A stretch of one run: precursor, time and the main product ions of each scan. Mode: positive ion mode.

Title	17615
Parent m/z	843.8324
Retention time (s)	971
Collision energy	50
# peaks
515.748: 94; 556.825: 100;
656.087: 93
//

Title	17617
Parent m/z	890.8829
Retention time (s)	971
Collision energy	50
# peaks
617.171: 100
//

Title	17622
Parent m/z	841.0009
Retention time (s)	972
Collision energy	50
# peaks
643.589: 100
//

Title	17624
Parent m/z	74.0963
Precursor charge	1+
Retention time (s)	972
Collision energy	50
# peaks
46.065: 11; 74.096: 100
//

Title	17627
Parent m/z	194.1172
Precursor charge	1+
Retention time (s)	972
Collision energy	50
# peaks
58.065: 45; 107.049: 23;
135.044: 100; 194.118: 55
//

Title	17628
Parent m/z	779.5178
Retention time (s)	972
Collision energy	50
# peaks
402.661: 86; 403.791: 79;
410.997: 81; 457.726: 98;
471.528: 100; 479.446: 74;
479.568: 86; 490.003: 82;
506.581: 80; 508.844: 74;
541.848: 73; 586.304: 81;
598.847: 90; 654.599: 98;
677.519: 89; 686.145: 98;
713.967: 83; 739.357: 94
//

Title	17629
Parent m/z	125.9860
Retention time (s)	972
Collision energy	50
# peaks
84.960: 50; 87.018: 36;
108.044: 100
//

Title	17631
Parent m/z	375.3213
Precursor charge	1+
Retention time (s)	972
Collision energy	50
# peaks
57.231: 82; 58.645: 88;
78.359: 82; 132.026: 85;
201.467: 87; 228.421: 100
//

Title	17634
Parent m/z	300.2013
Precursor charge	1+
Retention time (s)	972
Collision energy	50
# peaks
61.102: 91; 78.493: 86;
90.783: 91; 93.966: 90;
187.522: 100
//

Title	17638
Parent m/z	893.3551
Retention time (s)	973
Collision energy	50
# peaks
505.173: 100; 649.808: 90;
798.756: 97
//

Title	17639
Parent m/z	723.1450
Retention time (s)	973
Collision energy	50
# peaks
86.096: 82; 110.072: 100;
119.541: 59; 135.347: 62;
149.794: 77; 201.379: 62;
265.614: 69
//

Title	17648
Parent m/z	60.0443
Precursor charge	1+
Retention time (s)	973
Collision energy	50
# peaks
42.034: 1; 43.018: 37;
60.044: 100
//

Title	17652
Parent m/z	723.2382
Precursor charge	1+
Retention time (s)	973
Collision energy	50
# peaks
84.080: 67; 110.071: 100;
326.315: 53; 329.164: 56
//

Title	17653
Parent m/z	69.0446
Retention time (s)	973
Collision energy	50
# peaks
55.556: 9; 69.045: 100
//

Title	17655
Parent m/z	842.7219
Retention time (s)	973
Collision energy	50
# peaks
110.071: 100; 120.081: 19;
129.103: 38; 181.110: 16
//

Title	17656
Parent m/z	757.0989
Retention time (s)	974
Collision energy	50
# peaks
84.081: 97; 86.096: 59;
110.071: 100; 202.129: 32
//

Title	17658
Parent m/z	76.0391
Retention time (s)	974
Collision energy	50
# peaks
51.683: 53; 62.751: 52;
64.370: 52; 73.177: 59;
76.039: 100
//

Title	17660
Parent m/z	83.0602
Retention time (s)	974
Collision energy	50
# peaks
42.034: 100; 83.060: 32
//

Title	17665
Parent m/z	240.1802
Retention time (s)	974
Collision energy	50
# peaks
107.285: 90; 107.476: 89;
110.743: 88; 117.044: 88;
233.615: 100
//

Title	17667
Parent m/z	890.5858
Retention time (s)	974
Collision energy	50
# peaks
820.485: 80; 888.186: 100
//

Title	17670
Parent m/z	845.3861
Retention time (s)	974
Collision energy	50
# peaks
94.401: 32; 110.071: 100;
120.082: 40; 133.298: 32;
165.290: 32; 228.428: 46
//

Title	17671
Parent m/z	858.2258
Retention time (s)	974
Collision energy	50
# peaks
110.071: 68; 129.102: 100;
187.145: 41; 323.746: 26;
343.208: 28
//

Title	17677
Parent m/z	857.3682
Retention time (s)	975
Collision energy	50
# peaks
400.398: 96; 501.999: 76;
537.562: 88; 789.972: 100;
838.127: 97
//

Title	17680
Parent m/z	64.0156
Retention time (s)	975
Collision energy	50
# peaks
46.054: 87; 46.246: 100
//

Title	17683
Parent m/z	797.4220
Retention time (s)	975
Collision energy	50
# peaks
570.423: 100
//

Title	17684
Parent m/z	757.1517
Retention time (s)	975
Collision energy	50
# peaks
84.080: 60; 86.097: 43;
110.071: 100; 120.080: 40;
157.855: 26; 314.731: 25;
468.536: 29
//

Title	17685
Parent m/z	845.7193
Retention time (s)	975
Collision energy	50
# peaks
110.071: 100; 120.081: 36;
129.103: 60; 314.196: 26;
436.219: 28
//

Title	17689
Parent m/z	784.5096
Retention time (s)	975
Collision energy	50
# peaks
3883.172: 86; 5661.477: 100
//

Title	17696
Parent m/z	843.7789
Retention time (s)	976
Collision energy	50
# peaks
843.672: 100; 877.435: 85;
912.840: 89; 1054.596: 75;
1119.916: 88; 2627.511: 88
//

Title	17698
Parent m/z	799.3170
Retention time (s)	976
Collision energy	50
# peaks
1489.621: 81; 2518.562: 100
//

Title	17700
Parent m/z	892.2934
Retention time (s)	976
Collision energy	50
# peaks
110.071: 100; 120.081: 16;
129.103: 41; 185.987: 15;
668.439: 18
//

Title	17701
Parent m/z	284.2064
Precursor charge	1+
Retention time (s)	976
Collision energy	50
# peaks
83.852: 94; 97.350: 88;
117.291: 100; 126.476: 91;
216.097: 93
//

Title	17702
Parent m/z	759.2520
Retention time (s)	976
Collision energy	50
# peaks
470.951: 100; 630.883: 88
//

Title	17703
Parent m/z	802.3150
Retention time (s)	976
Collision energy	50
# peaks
84.081: 65; 86.096: 45;
110.071: 100; 119.111: 27;
356.356: 35; 630.245: 34;
755.941: 32
//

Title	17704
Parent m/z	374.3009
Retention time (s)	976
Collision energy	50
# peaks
51.634: 78; 51.850: 76;
55.360: 83; 71.249: 80;
71.914: 75; 107.985: 83;
242.309: 100; 293.323: 90
//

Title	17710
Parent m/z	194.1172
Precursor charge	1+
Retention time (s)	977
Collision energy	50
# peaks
58.065: 27; 107.049: 21;
135.044: 100; 194.118: 51
//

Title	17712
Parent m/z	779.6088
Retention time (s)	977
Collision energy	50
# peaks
726.441: 100
//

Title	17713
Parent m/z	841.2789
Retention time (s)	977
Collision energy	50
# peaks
576.060: 78; 608.679: 88;
814.662: 100
//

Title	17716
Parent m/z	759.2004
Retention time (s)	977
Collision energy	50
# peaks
500.688: 100
//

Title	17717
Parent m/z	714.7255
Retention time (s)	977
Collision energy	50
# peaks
1523.580: 87; 4446.676: 100
//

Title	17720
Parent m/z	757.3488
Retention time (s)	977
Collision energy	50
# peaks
84.081: 79; 86.096: 36;
94.123: 32; 110.071: 100;
120.081: 42; 129.102: 46;
131.950: 40; 170.064: 33;
238.853: 31; 593.387: 32;
664.895: 29
//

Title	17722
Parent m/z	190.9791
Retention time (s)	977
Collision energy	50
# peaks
44.671: 89; 60.859: 88;
61.368: 74; 70.384: 90;
77.034: 94; 124.252: 85;
160.522: 100
//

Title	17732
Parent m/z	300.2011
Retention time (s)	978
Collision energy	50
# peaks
53.484: 68; 59.749: 74;
143.817: 84; 228.435: 100;
235.829: 86
//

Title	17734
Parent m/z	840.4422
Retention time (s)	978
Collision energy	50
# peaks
110.072: 100; 129.103: 40;
180.806: 34; 208.089: 35;
833.153: 37
//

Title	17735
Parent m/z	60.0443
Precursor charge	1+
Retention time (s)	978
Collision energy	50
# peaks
42.034: 2; 43.018: 33;
60.044: 100
//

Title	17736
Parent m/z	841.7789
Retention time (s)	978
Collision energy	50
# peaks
880.784: 91; 1834.755: 73;
4774.686: 86; 5830.381: 100
//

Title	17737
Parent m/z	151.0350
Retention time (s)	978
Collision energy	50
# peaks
45.034: 100; 67.990: 23;
68.982: 25; 86.993: 25
//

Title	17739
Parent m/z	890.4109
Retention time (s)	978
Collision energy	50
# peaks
767.447: 75; 883.939: 100
//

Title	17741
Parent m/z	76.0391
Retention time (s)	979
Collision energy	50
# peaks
41.214: 36; 67.452: 42;
72.720: 48; 76.039: 100
//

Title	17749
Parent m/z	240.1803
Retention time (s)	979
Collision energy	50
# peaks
103.928: 94; 119.096: 83;
157.519: 98; 166.055: 100;
201.338: 76
//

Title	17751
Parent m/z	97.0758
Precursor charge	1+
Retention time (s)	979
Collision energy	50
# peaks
43.340: 12; 49.183: 12;
53.547: 11; 56.983: 14;
97.076: 100
//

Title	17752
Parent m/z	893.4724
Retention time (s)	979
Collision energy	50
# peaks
411.923: 75; 474.515: 73;
485.304: 75; 488.391: 68;
538.367: 67; 558.286: 65;
608.248: 71; 618.180: 73;
657.419: 83; 670.459: 85;
726.404: 80; 774.430: 83;
838.243: 100
//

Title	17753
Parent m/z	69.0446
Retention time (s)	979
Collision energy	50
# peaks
55.469: 10; 69.045: 100
//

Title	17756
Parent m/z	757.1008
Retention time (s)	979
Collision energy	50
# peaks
84.081: 75; 86.096: 70;
110.071: 100; 120.081: 44;
129.102: 36; 252.786: 27;
284.123: 30; 415.085: 27;
643.056: 34
//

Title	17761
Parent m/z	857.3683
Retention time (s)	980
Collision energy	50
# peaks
913.690: 82; 913.905: 68;
914.116: 100; 919.814: 64;
1141.600: 62
//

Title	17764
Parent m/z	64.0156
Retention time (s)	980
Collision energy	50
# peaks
44.432: 100; 53.877: 86
//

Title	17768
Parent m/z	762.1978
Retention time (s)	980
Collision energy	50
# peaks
84.080: 79; 110.072: 100;
114.867: 77; 166.796: 88;
186.149: 84
//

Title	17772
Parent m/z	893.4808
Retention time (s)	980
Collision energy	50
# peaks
1586.033: 73; 2896.281: 100
//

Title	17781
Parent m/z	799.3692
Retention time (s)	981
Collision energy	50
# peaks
607.369: 89; 685.382: 100
//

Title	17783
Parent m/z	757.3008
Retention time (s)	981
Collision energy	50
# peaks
83.035: 26; 84.081: 81;
86.096: 58; 110.072: 100;
120.081: 38
//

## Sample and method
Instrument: Thermo Orbitrap Exploris 240
Sample: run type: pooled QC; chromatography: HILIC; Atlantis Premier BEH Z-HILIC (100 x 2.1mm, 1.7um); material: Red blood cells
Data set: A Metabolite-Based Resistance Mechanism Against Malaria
